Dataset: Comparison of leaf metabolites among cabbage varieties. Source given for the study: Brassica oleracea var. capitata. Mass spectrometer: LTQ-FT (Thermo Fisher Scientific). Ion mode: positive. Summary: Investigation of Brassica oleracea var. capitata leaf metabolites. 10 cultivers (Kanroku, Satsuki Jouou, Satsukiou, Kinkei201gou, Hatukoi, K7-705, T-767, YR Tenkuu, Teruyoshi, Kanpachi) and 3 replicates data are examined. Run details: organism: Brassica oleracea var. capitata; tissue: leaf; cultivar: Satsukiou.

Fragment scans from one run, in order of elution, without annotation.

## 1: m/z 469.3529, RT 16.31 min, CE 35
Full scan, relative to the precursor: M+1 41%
451.2974 <999> 386.2341 <872> 440.7636 <839> 460.0158 <778> 413.0038 <603> 369.0843 <594> 325.1681 <572> 431.1931 <481> 306.9884 <475> 365.3121 <417> 363.8892 <404> 340.4096 <330> 323.0123 <246> 347.4317 <228> 193.1313 <226> 357.8581 <215> 321.0623 <214> 306.0282 <169> 454.7898 <162> 215.1381 <153> 354.9326 <152> 414.1028 <152> 345.0193 <146> 370.0587 <146> 378.8783 <127> 350.1038 <123> 303.1830 <123> 329.3928 <110>.

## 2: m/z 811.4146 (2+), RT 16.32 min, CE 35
736.6210 <999> 680.1274 <546> 737.5532 <248> 788.1741 <209> 1164.5432 <164> 1165.5930 <121> 793.5872 <120> 722.7122 <120> 681.0135 <117> 666.5982 <102> 1065.5071 <81> 1066.4495 <55> 1221.6003 <50> 728.0936 <49> 1222.6678 <45>.

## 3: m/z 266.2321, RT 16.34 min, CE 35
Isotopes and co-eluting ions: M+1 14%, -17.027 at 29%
237.9653 <999> 202.0922 <486> 251.0523 <127> 165.9238 <126> 248.1285 <123> 174.0785 <90> 249.0768 <86> 167.1336 <74> 238.9761 <57> 137.9930 <57> 222.0713 <46>.

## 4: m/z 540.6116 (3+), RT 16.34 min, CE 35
736.4060 <999> 378.1081 <973> 523.0118 <392> 504.4792 <271> 348.2238 <251> 480.1599 <223> 431.8424 <218> 411.2716 <177> 967.6255 <159> 343.1463 <144> 565.9180 <126> 376.7487 <115> 496.1057 <115> 310.2070 <115> 732.1143 <75> 495.2102 <65> 462.1997 <65> 344.0397 <54> 512.1705 <48> 333.9017 <45> 552.5735 <45>.

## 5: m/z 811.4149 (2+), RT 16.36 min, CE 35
737.0550 <999> 680.1183 <637> 736.3584 <628> 788.1306 <268> 1164.5314 <219> 722.7203 <203> 666.1415 <168> 680.9944 <145> 1165.6023 <118> 793.2552 <88> 1065.4835 <84> 1222.5964 <83> 794.1223 <79> 801.6342 <77> 1221.6335 <72> 1066.5229 <63> 308.1912 <46> 727.6490 <43> 994.5332 <41>.

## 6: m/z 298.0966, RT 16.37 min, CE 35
136.0879 <999> 163.1759 <51>.

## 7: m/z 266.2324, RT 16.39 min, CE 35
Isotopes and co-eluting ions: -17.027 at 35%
238.0356 <999> 202.1604 <536> 249.1093 <252> 251.0385 <162> 248.2020 <146> 174.0328 <90> 220.2758 <56> 250.0049 <53>.

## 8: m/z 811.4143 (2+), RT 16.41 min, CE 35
736.7219 <999> 680.1328 <457> 737.5157 <212> 680.9425 <163> 1165.5114 <144> 722.8179 <140> 788.2692 <131> 666.2969 <129> 1164.4541 <92> 789.0375 <75> 794.0982 <64> 793.2608 <58> 1222.6420 <56> 1066.5231 <47>.

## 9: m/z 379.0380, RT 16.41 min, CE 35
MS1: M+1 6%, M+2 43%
310.9967 <999> 310.0005 <333>.

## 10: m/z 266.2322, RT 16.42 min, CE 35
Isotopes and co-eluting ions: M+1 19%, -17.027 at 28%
237.9258 <999> 202.0773 <627> 251.1164 <193> 166.0879 <130> 248.1097 <113> 249.1750 <106> 250.2830 <96> 167.1042 <62> 174.0211 <58> 238.8928 <52> 225.0722 <47> 221.1237 <45>.

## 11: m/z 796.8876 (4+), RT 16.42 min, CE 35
768.6040 <999> 864.3812 <644> 774.2202 <516> 777.3212 <474> 690.4425 <405> 619.3034 <394> 490.2823 <351> 719.3828 <332> 993.3743 <305> 825.1479 <279> 760.0510 <276> 938.7620 <251> 778.7008 <248> 865.4888 <235> 731.7562 <235> 898.8588 <232> 994.3597 <212> 757.3705 <184> 718.7245 <179> 781.4990 <175> 849.9343 <173> 758.1125 <171> 966.0522 <167> 614.9228 <163> 981.4251 <158> 932.0405 <157> 1122.3698 <157> 654.6074 <150>.

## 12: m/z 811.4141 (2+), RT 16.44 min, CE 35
736.7115 <999> 680.1805 <527> 737.4926 <263> 666.1606 <153> 1165.5240 <144> 793.5817 <138> 1164.4995 <123> 722.7646 <122> 788.2744 <116> 680.9964 <111> 1222.5892 <74> 1066.6326 <65> 1065.3977 <64> 723.5770 <58> 788.9365 <56> 1166.6218 <44>.

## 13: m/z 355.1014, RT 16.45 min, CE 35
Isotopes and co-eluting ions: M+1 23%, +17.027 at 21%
163.0790 <999>.

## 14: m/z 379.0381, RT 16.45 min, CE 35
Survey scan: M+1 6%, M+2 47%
311.0217 <999> 310.1285 <407>.

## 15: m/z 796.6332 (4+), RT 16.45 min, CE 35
768.3328 <999> 768.9866 <653> 864.3661 <600> 619.3130 <561> 690.3597 <535> 774.2332 <504> 777.4591 <450> 783.4697 <429> 993.5161 <419> 994.6137 <406> 938.3425 <369> 719.4347 <359> 826.2565 <316> 898.9909 <289> 758.0358 <289> 1003.8853 <287> 930.5020 <284> 759.8435 <276> 932.6719 <257> 490.2643 <255> 718.7653 <254> 931.7635 <248> 781.7411 <223> 774.9164 <208> 893.2410 <202> 620.3286 <202> 861.9863 <201> 1067.6711 <199>.

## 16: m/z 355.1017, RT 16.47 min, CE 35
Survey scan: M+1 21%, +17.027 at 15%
163.0759 <999>.

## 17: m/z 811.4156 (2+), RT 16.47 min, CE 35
736.6616 <999> 680.0840 <405> 788.1161 <159> 737.5153 <150> 1164.5049 <146> 1165.5476 <117> 722.7084 <112> 666.4595 <105> 681.0312 <90> 793.6136 <83> 1065.5048 <69> 665.7645 <62> 1066.5532 <60> 1222.5923 <59> 1221.6433 <56> 788.9561 <49> 801.6270 <46>.

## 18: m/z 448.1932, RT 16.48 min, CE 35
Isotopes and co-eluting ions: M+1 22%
259.1459 <999> 301.1580 <675> 406.1882 <526> 284.1208 <481> 430.2305 <460> 319.1960 <286> 431.1974 <125> 302.0432 <95> 388.2685 <79> 277.2469 <75> 402.1510 <62> 413.0677 <52>.

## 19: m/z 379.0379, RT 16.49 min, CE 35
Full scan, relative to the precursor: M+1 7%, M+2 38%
311.0016 <999> 310.1611 <452>.

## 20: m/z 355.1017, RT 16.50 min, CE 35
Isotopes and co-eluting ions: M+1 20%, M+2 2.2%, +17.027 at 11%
163.1109 <999>.

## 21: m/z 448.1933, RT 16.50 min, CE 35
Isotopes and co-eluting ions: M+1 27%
259.1323 <999> 301.1926 <606> 284.1518 <510> 430.2395 <467> 406.2214 <450> 319.1432 <242> 431.2196 <131> 302.1293 <83> 277.1772 <71> 388.1105 <70> 413.1391 <48> 402.2881 <40>.

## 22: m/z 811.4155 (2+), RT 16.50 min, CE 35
737.0576 <999> 680.1564 <694> 736.3002 <601> 788.1801 <199> 1165.5463 <160> 1164.5728 <154> 666.0995 <136> 723.0805 <121> 1222.5569 <92> 681.0452 <79> 1065.5298 <76> 994.4556 <66> 1221.5215 <66> 722.4509 <66> 666.9454 <63> 1066.5576 <61> 737.9870 <59> 789.0800 <56> 1166.6667 <56> 794.0579 <55> 793.1628 <53> 995.4208 <47> 308.3147 <42>.

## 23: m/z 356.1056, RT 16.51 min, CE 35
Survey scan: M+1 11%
163.0930 <999> 164.0672 <971> 145.1555 <46> 146.1208 <41>.

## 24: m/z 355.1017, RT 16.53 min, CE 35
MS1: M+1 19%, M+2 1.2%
163.0739 <999>.

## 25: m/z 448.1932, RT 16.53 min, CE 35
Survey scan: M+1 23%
259.1351 <999> 301.1959 <726> 284.1122 <516> 430.2264 <496> 406.1815 <435> 319.1082 <295> 431.1991 <131> 277.1606 <94> 302.2232 <72> 388.1766 <65>.

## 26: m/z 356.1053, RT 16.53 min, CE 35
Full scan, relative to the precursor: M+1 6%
164.0242 <999> 163.0599 <979>.

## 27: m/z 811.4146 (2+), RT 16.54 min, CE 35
736.5993 <999> 680.0831 <525> 737.4488 <182> 788.1627 <173> 1164.5381 <168> 666.1335 <143> 722.6755 <123> 1165.5817 <122> 793.5627 <106> 681.0227 <73> 1065.4501 <70> 1221.5847 <53> 1222.6511 <48> 789.0068 <44> 801.6829 <43> 666.9826 <41> 1066.4888 <41>.

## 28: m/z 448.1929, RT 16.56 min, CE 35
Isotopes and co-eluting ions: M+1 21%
259.1378 <999> 301.1380 <671> 430.2263 <490> 406.2071 <490> 284.2041 <472> 319.1322 <288> 431.2924 <128> 302.1469 <83> 277.2429 <79> 388.2523 <69> 402.2752 <52> 413.1690 <51>.

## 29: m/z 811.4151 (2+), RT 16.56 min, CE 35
737.0250 <999> 680.1415 <772> 736.3220 <698> 788.1318 <289> 1164.5928 <238> 666.1121 <183> 722.6419 <168> 1165.5730 <155> 793.2447 <112> 681.0667 <100> 1065.5664 <99> 1221.6423 <96> 727.7659 <80> 801.7565 <74> 1222.5897 <72> 1066.5524 <65> 794.1658 <60> 1166.6292 <55> 994.4250 <54>.

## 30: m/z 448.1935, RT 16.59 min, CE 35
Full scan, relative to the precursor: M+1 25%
259.1231 <999> 301.1371 <668> 284.1525 <471> 430.1831 <437> 406.1645 <422> 319.1876 <327> 431.1643 <135> 302.1213 <97> 277.2122 <90> 388.2771 <77> 402.2836 <42>.

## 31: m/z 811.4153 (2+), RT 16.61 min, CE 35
736.6121 <999> 680.0906 <491> 737.4547 <174> 1164.5828 <156> 788.5761 <145> 722.6481 <111> 666.1183 <107> 1165.5320 <90> 787.9112 <85> 793.2545 <77> 1065.5511 <64> 680.9109 <61> 1221.6255 <57> 801.7443 <47> 1222.5476 <43> 794.0765 <42> 1066.5012 <41> 723.4703 <40>.

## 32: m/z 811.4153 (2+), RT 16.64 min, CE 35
736.6093 <999> 680.1455 <480> 788.0773 <152> 1164.5049 <150> 1165.6062 <107> 666.0483 <103> 737.4784 <102> 1065.5382 <74> 793.1878 <71> 722.3953 <67> 723.1309 <66> 681.0049 <60> 801.8038 <59> 1221.5972 <58> 1066.5303 <46> 1222.6886 <45> 789.0221 <43>.

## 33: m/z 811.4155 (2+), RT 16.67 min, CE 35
736.6245 <999> 680.4826 <302> 679.8067 <270> 737.5614 <205> 788.1740 <198> 1164.5256 <152> 722.5971 <142> 666.0631 <119> 1165.5696 <117> 1221.6497 <65> 1065.4033 <62> 1066.4778 <56> 794.0160 <55> 1222.5955 <49> 723.4900 <47> 788.9538 <47> 801.6531 <45> 793.1826 <41>.

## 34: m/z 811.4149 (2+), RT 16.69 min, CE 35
736.6618 <999> 680.2293 <513> 737.4692 <226> 788.2535 <205> 680.9567 <149> 1165.5208 <149> 666.1745 <137> 1164.5594 <118> 722.7489 <111> 793.6497 <104> 1222.5339 <83> 1066.4305 <71> 723.4727 <58> 1166.5215 <52> 788.9218 <52> 1065.4452 <48> 802.2078 <48> 1221.5663 <48> 727.7785 <41>.

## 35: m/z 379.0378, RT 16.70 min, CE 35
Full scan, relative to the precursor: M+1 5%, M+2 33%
310.9463 <999> 309.9457 <304>.

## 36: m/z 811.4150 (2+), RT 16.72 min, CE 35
736.6315 <999> 680.1364 <484> 788.1257 <174> 737.4030 <163> 1164.5005 <160> 666.0627 <133> 722.6897 <131> 681.0715 <120> 1165.6042 <112> 1065.5022 <88> 793.5436 <83> 1066.5535 <66> 727.9310 <63> 788.9691 <61> 1222.5809 <53> 801.8180 <53> 1221.5481 <53>.

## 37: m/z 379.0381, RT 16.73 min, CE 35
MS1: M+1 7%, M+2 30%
310.9798 <999> 309.9883 <298>.

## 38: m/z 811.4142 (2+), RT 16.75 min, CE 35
736.6192 <999> 680.5568 <330> 679.8383 <212> 737.5379 <139> 1164.5796 <130> 788.4692 <118> 1165.6289 <111> 787.8033 <81> 666.4654 <78> 723.0746 <74> 793.2070 <72> 722.3408 <65> 1065.4500 <64> 727.7560 <57> 665.8523 <55> 1221.5347 <54> 801.7529 <51> 1222.6421 <50> 794.0742 <50> 1066.4913 <45>.

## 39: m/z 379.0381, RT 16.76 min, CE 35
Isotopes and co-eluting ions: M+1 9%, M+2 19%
311.0061 <999> 309.9876 <319>.

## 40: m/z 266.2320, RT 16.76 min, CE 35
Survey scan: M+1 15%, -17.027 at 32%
238.0367 <999> 202.0921 <673> 248.1998 <212> 251.1385 <155> 250.1398 <135> 167.1441 <121> 166.0122 <99> 174.1316 <93> 222.9404 <62> 249.1368 <52>.

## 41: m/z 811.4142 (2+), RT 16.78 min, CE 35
736.6030 <999> 680.0523 <516> 737.4427 <166> 1164.5752 <165> 722.7040 <138> 788.5416 <128> 666.0884 <123> 1165.5691 <106> 787.8129 <92> 680.9553 <78> 793.2711 <75> 1065.4938 <73> 1221.6051 <61> 727.6724 <56> 802.1005 <52> 994.4368 <45> 794.0454 <44> 1222.6191 <42> 1066.4739 <40>.

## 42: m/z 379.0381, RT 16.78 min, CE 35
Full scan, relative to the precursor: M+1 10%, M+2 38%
310.9643 <999> 309.9952 <306>.

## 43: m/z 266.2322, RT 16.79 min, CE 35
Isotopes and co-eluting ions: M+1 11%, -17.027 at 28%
237.9221 <999> 202.0026 <560> 248.0773 <271> 249.1057 <170> 166.1652 <125> 251.1805 <114> 174.1259 <109> 167.1004 <101> 222.9997 <63> 203.1089 <54>.

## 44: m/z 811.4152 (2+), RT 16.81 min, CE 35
737.0303 <999> 680.1688 <575> 736.3077 <299> 788.2335 <188> 1165.5453 <151> 722.7620 <139> 666.4394 <139> 680.8907 <131> 1164.6117 <129> 793.6407 <118> 1222.6355 <74> 788.9798 <71> 728.1830 <64> 1066.4668 <62> 665.7874 <57> 1221.6444 <55> 1166.6753 <52> 994.6032 <52> 1065.4470 <50>.

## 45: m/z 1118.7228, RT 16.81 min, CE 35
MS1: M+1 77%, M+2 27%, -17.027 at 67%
1101.0947 <999> 671.4055 <411> 1059.8518 <383> 589.2334 <360> 1045.6764 <252> 1006.4404 <105>.

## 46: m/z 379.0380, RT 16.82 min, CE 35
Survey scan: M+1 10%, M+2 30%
310.9655 <999> 310.0596 <368>.

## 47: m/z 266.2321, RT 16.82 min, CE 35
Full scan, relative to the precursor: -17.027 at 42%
237.9352 <999> 202.0372 <459> 248.1451 <269> 251.0937 <174> 167.0043 <154> 250.1531 <86> 239.0464 <85> 166.1090 <76> 173.9472 <60> 225.0850 <46>.

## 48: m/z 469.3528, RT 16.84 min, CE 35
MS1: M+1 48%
451.0825 <999> 426.1040 <182> 377.2896 <154> 307.2821 <144> 338.2397 <135> 452.3355 <122> 460.3435 <122> 407.2832 <120> 224.9581 <101> 268.3013 <94> 417.1619 <94> 356.4304 <94> 433.2180 <94> 310.1834 <91> 441.2180 <86> 442.2755 <65> 308.3008 <62> 215.1280 <60> 421.2389 <58> 449.0940 <55> 276.8937 <54> 410.4389 <54> 336.9395 <52> 379.1736 <48> 296.1843 <46> 213.0786 <44> 194.2124 <41>.

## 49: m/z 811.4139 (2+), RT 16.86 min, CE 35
737.0510 <999> 736.3604 <723> 680.0940 <654> 788.0617 <281> 1164.5179 <245> 722.6512 <174> 1165.5706 <163> 666.1396 <141> 680.9711 <139> 1221.6554 <103> 794.0394 <79> 801.7250 <76> 1065.5038 <76> 727.8743 <76> 788.8419 <73> 1222.5945 <69> 793.2631 <59> 1166.5916 <52> 1066.4485 <51> 666.9685 <48> 723.5327 <44>.

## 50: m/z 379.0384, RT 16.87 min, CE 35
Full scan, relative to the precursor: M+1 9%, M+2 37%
310.9778 <999> 309.9193 <333>.

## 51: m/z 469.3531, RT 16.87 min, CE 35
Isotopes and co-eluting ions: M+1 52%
442.4742 <999> 456.6726 <612> 459.2614 <457> 432.4372 <398> 405.6725 <271> 338.3146 <241> 352.4099 <220> 397.3097 <219> 348.0443 <215> 452.4545 <193> 356.0658 <165> 451.1100 <163> 460.3896 <155> 353.0564 <153> 217.1469 <150> 289.0896 <148> 413.3346 <143> 439.2154 <133> 385.0834 <118> 276.8357 <101> 345.2977 <81> 372.3073 <81> 453.3586 <80> 363.9992 <79> 369.1154 <77> 387.3370 <72> 262.1881 <64> 441.4241 <59>.
